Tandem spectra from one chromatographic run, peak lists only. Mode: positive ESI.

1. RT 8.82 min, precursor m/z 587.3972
{149.0121, 3} {172.1035, 5} {209.1209, 22} {218.1246, 3} {343.1962, 12} {344.1985, 3} {361.2048, 8} {398.2580, 100} {398.7603, 37} {399.2615, 13} {587.3963, 9}

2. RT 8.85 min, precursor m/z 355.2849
{81.0667, 7} {93.0645, 6} {95.0855, 16} {109.1017, 13} {123.1170, 8} {141.1281, 5} {147.1174, 9} {149.1324, 6} {151.1476, 7} {163.1481, 10} {245.2266, 39} {246.2319, 7} {263.2040, 8} {263.2375, 64} {264.2361, 5} {337.2773, 13} {338.2718, 6} {355.2808, 100}

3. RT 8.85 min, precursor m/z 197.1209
{79.0558, 13} {83.0842, 5} {86.9759, 19} {95.0862, 18} {100.9866, 8} {119.0026, 10} {119.0886, 17} {123.1139, 10} {127.1134, 10} {131.0008, 37} {149.0118, 48} {149.1345, 9} {150.0190, 19} {151.1407, 11} {167.0228, 100} {179.1411, 11} {190.0378, 10}

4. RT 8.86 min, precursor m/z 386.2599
{146.0242, 4} {170.0110, 5} {172.1016, 5} {175.1460, 5} {209.1195, 15} {217.1494, 4} {235.1488, 6} {245.2285, 5} {263.2216, 5} {319.2791, 5} {337.2126, 10} {341.1746, 6} {343.1944, 12} {352.9988, 4} {361.2086, 6} {368.2053, 4} {384.7436, 5} {386.2607, 100}

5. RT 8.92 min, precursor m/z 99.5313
{87.0015, 32} {96.0116, 27} {97.0080, 100} {98.0048, 31}

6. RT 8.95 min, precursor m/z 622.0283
{289.9353, 4} {290.1119, 4} {290.9247, 5} {292.9416, 4} {352.9481, 5} {357.2449, 5} {371.2679, 12} {371.7718, 6} {400.7766, 4} {485.3686, 6} {501.1454, 4} {510.3907, 5} {540.0098, 8} {563.3553, 4} {611.7084, 4} {619.4592, 9} {620.4365, 5} {622.0301, 100}

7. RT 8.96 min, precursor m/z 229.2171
{83.0835, 10} {89.0582, 8} {103.0736, 10} {109.0990, 17} {131.0019, 8} {131.1078, 9} {133.9768, 14} {144.9897, 11} {186.9560, 8} {188.9282, 10} {191.0170, 7} {204.9749, 12} {206.9548, 7} {207.0277, 11} {209.1223, 21} {218.1268, 15} {218.8563, 8} {229.2140, 100}

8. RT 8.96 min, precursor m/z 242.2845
{113.1308, 6} {172.0639, 5} {188.0539, 12} {197.1865, 6} {235.9095, 5} {242.2870, 100}

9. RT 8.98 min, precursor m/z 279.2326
{81.0682, 20} {107.0865, 11} {121.1029, 10} {123.1139, 12} {137.1201, 11} {151.1131, 11} {163.1161, 17} {163.1570, 11} {164.1141, 11} {177.1259, 12} {195.1442, 29} {220.2125, 13} {227.8326, 11} {254.9448, 11} {261.2137, 15} {261.2376, 12} {266.9342, 11} {279.2301, 100}

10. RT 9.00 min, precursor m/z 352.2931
{80.0493, 4} {86.0968, 5} {125.0001, 8} {139.1478, 4} {184.0734, 100} {185.0783, 5} {198.9158, 5} {264.2677, 82} {265.2633, 6} {273.1655, 6} {303.1865, 6} {331.3836, 5} {335.2803, 5} {341.1931, 5} {343.2054, 7} {343.2885, 17} {343.7938, 8} {345.2016, 4}

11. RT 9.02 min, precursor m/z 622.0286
{104.1114, 5} {256.7940, 5} {309.9527, 5} {322.2670, 6} {331.9477, 8} {333.9481, 8} {346.1825, 7} {353.9458, 9} {371.2612, 7} {526.2054, 6} {539.9690, 8} {540.0062, 12} {540.9992, 8} {542.5104, 6} {578.9865, 6} {619.3635, 7} {619.3985, 9} {622.0272, 100}

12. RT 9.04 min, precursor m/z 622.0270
{167.0216, 6} {188.0428, 5} {233.0036, 5} {245.9365, 9} {322.2739, 9} {329.9523, 5} {371.2635, 5} {380.2642, 5} {407.3694, 5} {415.9693, 6} {525.3783, 10} {540.0056, 10} {572.7827, 5} {593.6768, 5} {605.3457, 5} {619.3636, 7} {620.2799, 5} {622.0272, 100}

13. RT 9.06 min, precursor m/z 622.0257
{165.1633, 5} {181.0855, 5} {243.9422, 5} {278.9623, 5} {303.2858, 5} {329.9506, 5} {349.6619, 6} {349.9712, 5} {372.7786, 6} {393.9707, 5} {407.3683, 5} {410.2153, 5} {415.9757, 6} {475.9995, 7} {595.1606, 6} {619.0018, 5} {620.3699, 8} {622.0292, 100}

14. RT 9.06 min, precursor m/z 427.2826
{131.0004, 12} {159.1185, 10} {169.0295, 13} {188.8833, 11} {216.9829, 13} {227.0311, 10} {232.8723, 9} {265.2757, 13} {301.1562, 13} {325.2030, 12} {335.6845, 13} {370.7605, 9} {386.2062, 16} {389.7549, 12} {399.7564, 10} {409.2694, 11} {417.2331, 12} {427.2816, 100}

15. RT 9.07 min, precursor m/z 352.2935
{86.0947, 7} {95.0807, 9} {138.1384, 6} {139.0796, 6} {184.0719, 100} {254.8763, 9} {256.2598, 8} {256.2802, 9} {264.2706, 79} {265.2711, 11} {266.2744, 12} {298.1788, 10} {302.0370, 6} {331.3006, 12} {340.9611, 7} {343.1388, 7} {343.2435, 7} {343.2795, 28}

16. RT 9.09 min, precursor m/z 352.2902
{124.9942, 6} {137.1183, 5} {184.0742, 100} {184.9652, 6} {224.1811, 5} {239.2299, 10} {256.2685, 10} {257.2612, 4} {263.2450, 6} {264.2666, 60} {265.2727, 14} {295.2255, 4} {322.2662, 6} {331.3035, 6} {332.7213, 4} {343.2883, 22} {344.2832, 6} {350.3141, 4}

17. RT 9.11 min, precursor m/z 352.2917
{86.0965, 7} {101.9493, 6} {119.0907, 6} {124.9994, 19} {184.0350, 6} {184.0735, 93} {185.0795, 9} {186.0783, 7} {256.2690, 7} {264.2234, 6} {264.2675, 100} {265.2736, 10} {315.7458, 7} {321.8036, 7} {334.2551, 7} {343.2889, 31} {343.7867, 7} {344.2723, 6}

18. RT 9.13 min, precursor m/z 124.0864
{122.9628, 5} {123.0542, 100} {123.0938, 10} {123.1165, 13} {124.0576, 24} {124.0872, 70}

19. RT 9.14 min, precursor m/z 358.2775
{85.0903, 17} {95.0884, 12} {144.0847, 10} {189.0209, 9} {218.0767, 9} {221.0657, 9} {235.2423, 15} {244.2670, 13} {269.2267, 16} {295.2443, 10} {316.8913, 9} {317.0143, 8} {317.2016, 10} {338.3485, 19} {339.2737, 10} {342.2436, 17} {356.3273, 9} {358.2766, 100}

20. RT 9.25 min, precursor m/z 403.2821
{184.0738, 8} {209.0842, 5} {219.2075, 5} {240.2599, 4} {241.2727, 5} {260.1626, 5} {267.1136, 5} {276.1231, 6} {283.1190, 4} {298.2490, 6} {298.2731, 5} {359.2997, 5} {378.0314, 5} {381.2485, 8} {390.2593, 15} {400.7692, 6} {401.2889, 13} {403.2800, 100}

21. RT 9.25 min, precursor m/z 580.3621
{88.0385, 27} {106.0514, 38} {125.0025, 12} {155.0133, 12} {173.0208, 27} {184.0758, 100} {259.0258, 12} {259.2949, 11} {321.3040, 17} {340.2458, 14} {395.3540, 82} {396.3547, 38} {408.3463, 14} {435.2551, 11} {475.3201, 35} {563.3561, 16} {578.4182, 64} {580.3575, 72}

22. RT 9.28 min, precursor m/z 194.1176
{135.0420, 25} {170.9558, 10} {172.0504, 7} {172.9774, 11} {185.0312, 5} {185.1256, 13} {188.9959, 9} {194.1161, 100}

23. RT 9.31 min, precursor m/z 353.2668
{109.1005, 2} {117.0743, 2} {164.1771, 2} {184.0733, 25} {185.0771, 4} {207.1673, 2} {223.0462, 2} {250.2211, 2} {264.2692, 12} {265.2748, 5} {317.6904, 2} {320.2135, 2} {331.3220, 3} {332.2110, 2} {332.3005, 2} {343.2829, 2} {351.2305, 52} {353.2678, 100}

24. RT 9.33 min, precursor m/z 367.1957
{82.0841, 4} {85.0916, 3} {107.0703, 4} {161.0998, 3} {176.1191, 3} {207.1233, 3} {224.1710, 3} {228.0658, 4} {237.0773, 3} {247.1760, 3} {289.1155, 3} {313.2045, 3} {329.2483, 6} {331.2150, 10} {334.1440, 3} {350.2696, 4} {365.1501, 6} {367.1934, 100}

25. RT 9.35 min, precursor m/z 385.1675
{140.9844, 37} {154.9999, 43} {157.0128, 41} {167.0001, 35} {174.9910, 33} {185.9890, 21} {189.0069, 100} {199.0034, 23} {204.0099, 28} {205.0122, 22} {219.0310, 19} {221.0461, 21} {223.0321, 36} {237.0423, 46} {249.0399, 26} {277.0734, 21} {383.1587, 56} {385.1660, 68}

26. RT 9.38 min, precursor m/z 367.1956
{77.0410, 3} {109.1014, 3} {117.0934, 3} {119.0198, 2} {135.0790, 3} {159.1203, 2} {165.0219, 3} {174.1367, 2} {183.0659, 2} {184.0717, 3} {205.0403, 4} {209.0517, 2} {257.0907, 3} {291.1582, 3} {329.2487, 8} {365.1334, 2} {365.2812, 3} {367.1956, 100}

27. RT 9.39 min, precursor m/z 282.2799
{100.0758, 10} {109.1028, 8} {111.1156, 10} {119.0268, 6} {128.1079, 7} {135.1161, 10} {139.1128, 10} {189.1624, 9} {195.0604, 7} {221.1155, 7} {223.2446, 7} {240.2690, 6} {243.2288, 7} {261.9009, 7} {263.2427, 7} {264.2740, 7} {279.8374, 10} {282.2770, 100}

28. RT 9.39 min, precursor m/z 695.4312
{184.0743, 4} {367.1955, 100} {368.1961, 22} {371.2692, 5} {385.2049, 5} {535.3919, 7} {535.8909, 5} {692.4698, 5}

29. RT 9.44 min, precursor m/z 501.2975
{145.0840, 4} {146.9713, 3} {167.0214, 3} {183.1137, 3} {184.0646, 3} {193.1256, 6} {221.0664, 3} {275.1653, 3} {276.0824, 3} {279.0911, 3} {339.1905, 4} {339.2386, 3} {350.2551, 4} {350.7499, 3} {357.2383, 6} {361.0050, 3} {498.2942, 12} {501.2960, 100}

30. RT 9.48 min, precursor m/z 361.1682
{140.9861, 21} {157.0145, 21} {167.0030, 17} {168.9948, 18} {174.9929, 27} {183.0334, 17} {185.0111, 26} {186.0205, 20} {189.0082, 51} {213.0225, 17} {223.0289, 54} {229.0369, 39} {235.1002, 18} {265.0698, 18} {277.0734, 25} {333.1343, 24} {359.1677, 49} {361.1670, 100}

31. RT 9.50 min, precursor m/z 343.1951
{98.0329, 20} {99.1188, 27} {141.1146, 26} {143.0104, 23} {149.0113, 24} {177.1645, 29} {184.0722, 100} {190.8670, 21} {193.1565, 19} {201.0491, 20} {223.0431, 27} {227.2022, 20} {264.2670, 36} {265.2638, 28} {274.9238, 20} {278.1396, 27} {337.2038, 62} {341.3023, 21}

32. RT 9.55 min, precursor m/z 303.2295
{85.1014, 6} {89.0583, 10} {119.0843, 15} {145.1018, 12} {158.0249, 8} {177.1348, 8} {199.1505, 10} {244.0392, 8} {245.1079, 11} {265.1627, 12} {301.1346, 6} {303.2276, 100}

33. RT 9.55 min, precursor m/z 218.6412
{95.0865, 9} {98.9745, 8} {107.0841, 8} {112.9906, 7} {123.1159, 6} {131.0019, 31} {135.1180, 11} {149.0122, 31} {167.0210, 21} {169.0184, 6} {177.0065, 5} {177.1600, 6} {198.7752, 9} {200.1192, 7} {207.0953, 8} {207.1330, 100} {216.1352, 20} {217.1024, 9}

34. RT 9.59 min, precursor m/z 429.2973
{99.0812, 3} {177.1888, 5} {227.0306, 4} {230.0042, 4} {247.0357, 6} {247.1653, 4} {252.0680, 4} {266.2612, 7} {321.1813, 5} {339.2163, 6} {353.1780, 5} {356.0366, 4} {357.2213, 4} {359.1821, 4} {397.7130, 5} {410.7781, 4} {427.3050, 51} {429.2977, 100}

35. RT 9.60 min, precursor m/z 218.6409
{81.0697, 12} {121.1002, 11} {131.0023, 13} {135.0947, 11} {136.9158, 8} {139.8911, 12} {149.0117, 25} {166.9982, 7} {167.0210, 7} {171.0781, 9} {178.9545, 7} {195.0047, 7} {198.1284, 14} {200.8884, 16} {205.0388, 11} {207.1330, 100} {216.1405, 8} {217.1058, 27}

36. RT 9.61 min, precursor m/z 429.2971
{86.0963, 3} {125.0010, 3} {144.9453, 3} {253.0339, 3} {253.1478, 4} {273.1654, 3} {339.2241, 7} {349.1847, 3} {357.2309, 5} {358.7915, 4} {369.1875, 4} {395.2064, 4} {407.2752, 3} {418.8076, 4} {426.8051, 4} {427.2256, 3} {427.3030, 29} {429.2982, 100}

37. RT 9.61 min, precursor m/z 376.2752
{81.0733, 35} {128.1568, 25} {130.9983, 28} {149.0077, 22} {149.0569, 23} {198.1281, 33} {207.1348, 25} {265.2483, 37} {277.0937, 30} {294.0976, 22} {306.0236, 23} {312.1235, 23} {333.0061, 23} {339.2146, 39} {357.3116, 22} {365.0670, 22} {374.2940, 52} {376.2760, 100}

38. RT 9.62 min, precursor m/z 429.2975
{103.0720, 10} {139.0049, 7} {176.9315, 6} {193.9401, 7} {211.9401, 6} {263.1783, 6} {265.1356, 9} {292.0837, 6} {296.1248, 6} {317.1044, 6} {336.3243, 8} {341.1789, 9} {369.2260, 13} {370.2058, 7} {388.7333, 7} {399.7515, 7} {427.3068, 100} {429.2971, 54}

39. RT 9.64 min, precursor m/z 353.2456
{81.0699, 7} {86.0988, 8} {124.9991, 11} {183.0681, 8} {184.0744, 100} {185.0776, 17} {208.2066, 7} {240.2429, 8} {245.2298, 7} {264.2690, 100} {265.2738, 14} {305.0728, 9} {313.2908, 8} {331.3028, 39} {343.2901, 46} {343.7850, 21} {344.2846, 8} {353.2469, 87}

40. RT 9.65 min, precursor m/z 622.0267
{104.1072, 4} {184.0717, 5} {229.1299, 4} {243.9370, 4} {245.9305, 5} {289.9496, 4} {393.9599, 4} {435.2608, 4} {443.7882, 4} {471.1427, 4} {476.0157, 5} {510.2377, 5} {558.0320, 7} {572.5464, 5} {619.3343, 4} {619.3693, 5} {620.3755, 8} {622.0302, 100}

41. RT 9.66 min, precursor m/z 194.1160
{121.0988, 6} {142.0683, 10} {149.0719, 9} {155.9742, 8} {159.1142, 8} {161.9893, 7} {170.9647, 6} {172.9760, 6} {187.9680, 10} {188.9661, 10} {194.1173, 100}

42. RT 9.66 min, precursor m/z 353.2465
{86.0956, 17} {132.1078, 6} {133.0789, 9} {133.0989, 8} {139.1117, 9} {184.0738, 59} {191.0946, 7} {235.1271, 8} {264.2714, 74} {275.2332, 9} {287.2230, 9} {324.1962, 7} {331.3081, 8} {335.2247, 7} {343.2823, 31} {343.7839, 19} {351.2253, 9} {353.2421, 100}

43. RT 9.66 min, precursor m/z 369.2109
{105.0424, 6} {128.9849, 6} {180.9580, 5} {203.1379, 7} {224.0763, 5} {259.0447, 5} {268.2951, 4} {295.2827, 10} {299.0710, 3} {307.9250, 4} {311.9282, 3} {317.1419, 4} {331.3069, 4} {335.1572, 4} {351.2610, 6} {356.8788, 7} {367.2167, 3} {369.2107, 100}

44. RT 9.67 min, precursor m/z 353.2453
{79.0515, 7} {93.0353, 8} {124.9990, 14} {127.0482, 7} {137.1412, 9} {184.0756, 100} {185.0791, 10} {220.0235, 7} {221.2296, 7} {239.1321, 7} {264.2689, 77} {265.2731, 24} {268.9567, 9} {331.3018, 23} {332.3162, 7} {343.2429, 8} {343.2870, 48} {353.2481, 79}

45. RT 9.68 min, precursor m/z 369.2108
{81.0715, 9} {101.0210, 6} {125.0883, 9} {140.0688, 7} {145.0336, 8} {185.0484, 7} {225.0885, 7} {257.0992, 8} {264.2681, 6} {268.2621, 14} {268.3009, 11} {268.7761, 12} {269.1047, 6} {278.9997, 7} {289.1085, 6} {367.0097, 15} {367.3000, 6} {369.2128, 100}

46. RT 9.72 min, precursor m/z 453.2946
{97.0970, 9} {109.1045, 11} {117.0895, 9} {150.9643, 9} {166.1659, 9} {169.0245, 100} {180.0056, 8} {187.0386, 12} {188.0298, 8} {219.1779, 10} {286.0017, 8} {296.1893, 15} {341.3023, 69} {342.2934, 13} {410.7743, 8} {414.7480, 8} {427.7193, 8} {435.2890, 55}

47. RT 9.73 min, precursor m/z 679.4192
{147.0846, 2} {169.0634, 2} {184.0737, 41} {185.0769, 3} {219.1769, 4} {241.2415, 2} {243.8584, 2} {255.9994, 2} {268.0661, 2} {293.0434, 2} {317.1306, 2} {350.2986, 2} {353.2966, 2} {358.8579, 2} {394.9247, 2} {626.6539, 2} {677.4006, 9} {679.4171, 100}

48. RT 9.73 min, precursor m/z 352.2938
{124.9998, 17} {131.0488, 7} {184.0732, 100} {185.0814, 7} {239.2399, 11} {245.2178, 8} {256.2668, 17} {264.2696, 72} {265.2726, 19} {266.2758, 10} {270.9698, 10} {277.0866, 9} {308.7845, 8} {322.2625, 10} {322.7700, 7} {331.3017, 18} {331.8562, 9} {343.2818, 27}

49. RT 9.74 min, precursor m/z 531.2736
{111.0387, 10} {119.0852, 100} {120.0903, 6} {133.0660, 12} {135.0791, 8} {157.0980, 7} {161.1042, 5} {217.1188, 5} {249.9111, 6} {263.1286, 29} {294.9996, 5} {328.2027, 5} {337.2053, 5} {390.2557, 5} {395.2547, 6} {397.1955, 7} {412.1747, 5} {531.2713, 47}

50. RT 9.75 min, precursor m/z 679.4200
{87.1035, 2} {125.0048, 2} {152.0530, 2} {184.0730, 28} {219.1753, 3} {220.1741, 3} {221.0852, 2} {289.1216, 2} {301.1773, 2} {323.2067, 2} {371.7635, 3} {380.2750, 2} {401.2359, 2} {481.1220, 2} {676.9142, 3} {677.3708, 2} {677.4222, 4} {679.4177, 100}

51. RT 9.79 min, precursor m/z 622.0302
{228.9311, 4} {286.9315, 4} {290.9410, 5} {309.9608, 5} {326.6586, 5} {351.9636, 4} {394.9801, 4} {435.2744, 7} {477.9820, 4} {540.0062, 12} {551.7453, 5} {562.5769, 4} {565.3833, 4} {585.0153, 4} {607.9385, 4} {619.3616, 8} {619.8069, 4} {622.0317, 100}

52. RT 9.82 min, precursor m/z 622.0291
{184.0764, 6} {243.9361, 6} {245.9354, 7} {246.9174, 4} {247.9250, 11} {249.9698, 4} {250.9362, 5} {274.9292, 4} {331.9326, 5} {343.6505, 4} {351.1876, 4} {380.7853, 5} {385.0689, 4} {476.9898, 4} {516.1300, 4} {583.4202, 4} {619.3513, 4} {622.0323, 100}

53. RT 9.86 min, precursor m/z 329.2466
{92.0571, 9} {93.0700, 10} {94.0718, 10} {143.0381, 11} {149.0945, 11} {157.0975, 12} {161.1009, 10} {175.1186, 9} {184.9950, 14} {187.1123, 15} {191.1777, 9} {215.1398, 15} {217.2012, 11} {217.8878, 10} {249.1799, 10} {271.2478, 16} {303.7058, 14} {329.2444, 100}

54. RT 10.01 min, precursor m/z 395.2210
{116.9840, 17} {157.0173, 29} {158.9909, 21} {171.0305, 27} {174.9862, 45} {176.9889, 23} {189.0033, 37} {203.0235, 29} {331.2215, 21} {349.1855, 70} {350.1985, 18} {351.1865, 21} {354.2035, 18} {367.2017, 100} {371.2122, 17} {372.2011, 68} {374.2097, 25} {395.2223, 47}

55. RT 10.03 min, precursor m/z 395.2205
{143.0032, 15} {174.9637, 16} {174.9920, 30} {177.0070, 21} {189.0033, 41} {193.0186, 15} {198.9975, 12} {215.0651, 13} {331.1777, 42} {347.1955, 14} {349.1897, 31} {351.1839, 30} {353.2825, 13} {367.2000, 100} {372.2038, 67} {373.2377, 12} {393.3001, 31} {395.2224, 34}

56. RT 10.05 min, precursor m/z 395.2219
{115.9623, 17} {142.9997, 16} {158.9900, 15} {174.9899, 60} {177.0077, 25} {189.0052, 34} {191.0225, 18} {198.9996, 18} {203.0203, 16} {331.1829, 41} {349.1902, 91} {351.1910, 31} {367.2011, 100} {369.1958, 20} {372.2067, 63} {374.1983, 41} {393.3010, 22} {395.2224, 21}

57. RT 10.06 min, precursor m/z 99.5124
{85.9376, 27} {87.0050, 31} {88.0233, 18} {89.0049, 24} {92.9491, 33} {94.9439, 12} {97.0085, 100} {98.0056, 23}

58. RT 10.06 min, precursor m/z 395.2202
{173.0066, 18} {174.9941, 13} {177.0046, 30} {185.0095, 14} {189.0030, 21} {203.0167, 16} {266.1878, 13} {331.1799, 33} {349.1894, 46} {350.1905, 24} {351.1857, 36} {367.2004, 100} {369.1949, 20} {372.2048, 52} {373.2145, 15} {374.2007, 22} {393.2930, 23} {395.2237, 29}

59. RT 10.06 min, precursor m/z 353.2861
{86.0987, 10} {125.0010, 9} {131.0874, 15} {151.1156, 10} {184.0744, 100} {189.0059, 11} {197.0611, 9} {203.0244, 9} {242.2361, 9} {264.2720, 30} {310.2269, 9} {331.2206, 17} {331.3023, 18} {333.2752, 12} {335.2779, 11} {343.2933, 24} {351.2182, 14} {353.2825, 12}

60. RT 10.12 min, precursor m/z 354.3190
{75.0197, 6} {135.0828, 5} {158.9063, 5} {184.0738, 100} {185.0784, 11} {256.2647, 7} {264.2709, 30} {265.2772, 11} {285.7072, 6} {312.2713, 7} {313.2996, 9} {314.2921, 7} {325.8270, 7} {331.3020, 37} {343.2908, 17} {343.7577, 7} {343.7893, 26} {354.3182, 11}

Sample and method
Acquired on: maXis
Study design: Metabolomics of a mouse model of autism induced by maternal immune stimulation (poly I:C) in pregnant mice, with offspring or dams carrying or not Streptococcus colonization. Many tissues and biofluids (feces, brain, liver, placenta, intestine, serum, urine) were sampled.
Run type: pooled QC
Dataset: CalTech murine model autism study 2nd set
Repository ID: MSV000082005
